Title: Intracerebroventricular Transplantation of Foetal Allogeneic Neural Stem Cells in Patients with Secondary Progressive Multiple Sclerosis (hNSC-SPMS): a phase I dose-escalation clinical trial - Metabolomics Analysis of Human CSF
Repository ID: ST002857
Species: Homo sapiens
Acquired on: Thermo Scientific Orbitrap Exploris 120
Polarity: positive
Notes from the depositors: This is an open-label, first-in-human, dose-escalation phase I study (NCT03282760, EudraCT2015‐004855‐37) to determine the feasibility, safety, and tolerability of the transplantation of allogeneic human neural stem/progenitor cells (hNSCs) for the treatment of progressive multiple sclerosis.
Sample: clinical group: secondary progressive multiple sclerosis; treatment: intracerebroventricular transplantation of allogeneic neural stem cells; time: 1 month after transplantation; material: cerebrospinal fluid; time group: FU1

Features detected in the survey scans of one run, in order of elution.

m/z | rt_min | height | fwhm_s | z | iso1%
89.002 | 0.02 | 4.2e4 | 6 | - | -
138.480 | 0.03 | 1.4e5 | 5 | - | -
114.967 | 0.04 | 1.0e5 | 6 | - | -
277.860 | 0.04 | 4.5e4 | 5 | - | -
77.500 | 0.04 | 4.1e4 | 10 | - | -
68.993 | 0.05 | 6.3e5 | 3 | - | -
126.972 | 0.05 | 3.4e5 | 7 | - | -
448.291 | 0.05 | 2.3e5 | 8 | - | -
188.000 | 0.05 | 1.3e5 | 6 | - | -
110.519 | 0.05 | 7.6e4 | 6 | - | -
582.208 | 0.05 | 7.2e4 | 7 | - | -
125.530 | 0.05 | 5.2e4 | 4 | - | -
127.972 | 0.05 | 4.5e4 | 6 | - | -
119.523 | 0.05 | 4.3e4 | 3 | - | -
290.887 | 0.05 | 4.2e4 | 5 | - | -
295.871 | 0.05 | 3.9e4 | 7 | - | -
656.227 | 0.05 | 3.9e4 | 9 | - | -
112.528 | 0.05 | 5.5e5 | 7 | - | -
287.889 | 0.05 | 5.3e5 | 4 | - | -
127.039 | 0.05 | 4.2e5 | 32 | - | -
195.993 | 0.05 | 3.2e5 | 8 | - | -
154.967 | 0.05 | 2.5e5 | 7 | - | -
109.522 | 0.05 | 1.6e5 | 7 | - | -
305.899 | 0.05 | 1.4e5 | 5 | - | -
105.016 | 0.05 | 1.3e5 | 7 | - | -
112.967 | 0.05 | 1.1e5 | 7 | - | -
119.029 | 0.05 | 9.2e4 | 4 | - | -
172.006 | 0.05 | 8.7e4 | 6 | - | -
170.488 | 0.05 | 8.7e4 | 4 | - | -
285.894 | 0.05 | 7.8e4 | 3 | - | -
111.530 | 0.05 | 5.8e4 | 5 | - | -
448.117 | 0.05 | 4.5e4 | 10 | - | -
75.100 | 0.05 | 4.3e4 | 1 | - | -
100.932 | 0.05 | 4.2e4 | 7 | - | -
300.055 | 0.05 | 3.9e4 | 7 | - | -
109.524 | 0.05 | 3.9e4 | 4 | - | -
110.522 | 0.06 | 4.9e5 | 6 | - | -
139.963 | 0.06 | 3.3e5 | 7 | - | -
109.023 | 0.06 | 3.2e5 | 3 | - | -
90.007 | 0.06 | 3.1e5 | 6 | - | -
180.990 | 0.06 | 2.9e5 | 6 | - | -
167.999 | 0.06 | 2.6e5 | 7 | - | -
108.015 | 0.06 | 1.7e5 | 5 | - | -
101.011 | 0.06 | 1.0e5 | 2 | - | -
331.916 | 0.06 | 8.5e4 | 7 | - | -
296.038 | 0.06 | 7.0e4 | 8 | 2 | 40
129.979 | 0.06 | 6.9e4 | 5 | - | -
89.011 | 0.06 | 6.0e4 | 5 | - | -
264.873 | 0.06 | 5.2e4 | 4 | - | -
87.504 | 0.06 | 4.9e4 | 5 | - | -
286.892 | 0.06 | 4.4e4 | 5 | - | -
125.536 | 0.06 | 4.1e4 | 5 | - | -
177.980 | 0.06 | 4.1e4 | 9 | - | -
101.020 | 0.06 | 3.9e4 | 3 | - | -
99.011 | 0.06 | 2.6e5 | 6 | - | -
111.969 | 0.06 | 2.5e5 | 7 | - | -
157.974 | 0.06 | 1.4e5 | 5 | - | -
116.524 | 0.06 | 1.2e5 | 6 | - | -
178.991 | 0.06 | 1.2e5 | 9 | - | -
328.916 | 0.06 | 1.2e5 | 4 | - | -
86.006 | 0.06 | 1.1e5 | 3 | - | -
155.974 | 0.06 | 1.0e5 | 5 | - | -
224.988 | 0.06 | 7.7e4 | 11 | - | -
449.294 | 0.06 | 7.3e4 | 5 | - | -
86.506 | 0.06 | 6.3e4 | 9 | - | -
193.989 | 0.06 | 4.8e4 | 6 | - | -
356.070 | 0.06 | 4.2e4 | 7 | - | -
583.209 | 0.06 | 3.8e4 | 4 | - | -
68.993 | 0.07 | 6.1e5 | 3 | - | -
200.000 | 0.07 | 1.3e5 | 6 | - | -
152.995 | 0.07 | 8.8e4 | 6 | - | -
149.988 | 0.07 | 7.8e4 | 6 | - | -
318.887 | 0.07 | 7.7e4 | 6 | - | -
125.964 | 0.07 | 6.4e4 | 4 | - | -
105.520 | 0.07 | 1.7e5 | 9 | - | -
178.975 | 0.07 | 9.8e4 | 5 | - | -
98.016 | 0.07 | 8.7e4 | 4 | - | -
235.960 | 0.07 | 6.5e4 | 7 | - | -
158.972 | 0.07 | 5.5e4 | 6 | - | -
138.980 | 0.07 | 5.5e4 | 8 | - | -
239.995 | 0.07 | 5.0e4 | 8 | - | -
185.989 | 0.07 | 4.7e4 | 9 | - | -
173.985 | 0.07 | 4.2e4 | 5 | - | -
141.015 | 0.07 | 4.0e4 | 5 | - | -
295.883 | 0.07 | 4.0e4 | 3 | - | -
201.991 | 0.08 | 1.3e5 | 7 | - | -
155.994 | 0.08 | 9.9e4 | 5 | - | -
101.012 | 0.08 | 8.6e4 | 4 | - | -
97.969 | 0.08 | 6.5e4 | 6 | - | -
160.970 | 0.08 | 4.0e4 | 8 | - | -
79.498 | 0.08 | 4.0e4 | 8 | - | -
270.887 | 0.08 | 3.8e4 | 5 | - | -
142.959 | 0.08 | 1.1e5 | 6 | - | -
77.001 | 0.08 | 6.7e4 | 5 | - | -
78.500 | 0.08 | 5.1e4 | 4 | - | -
129.066 | 0.08 | 4.6e4 | 12 | - | -
67.996 | 0.08 | 3.8e4 | 4 | - | -
160.964 | 0.08 | 1.6e5 | 7 | - | -
456.168 | 0.08 | 8.5e4 | 8 | - | -
87.506 | 0.08 | 7.3e4 | 4 | - | -
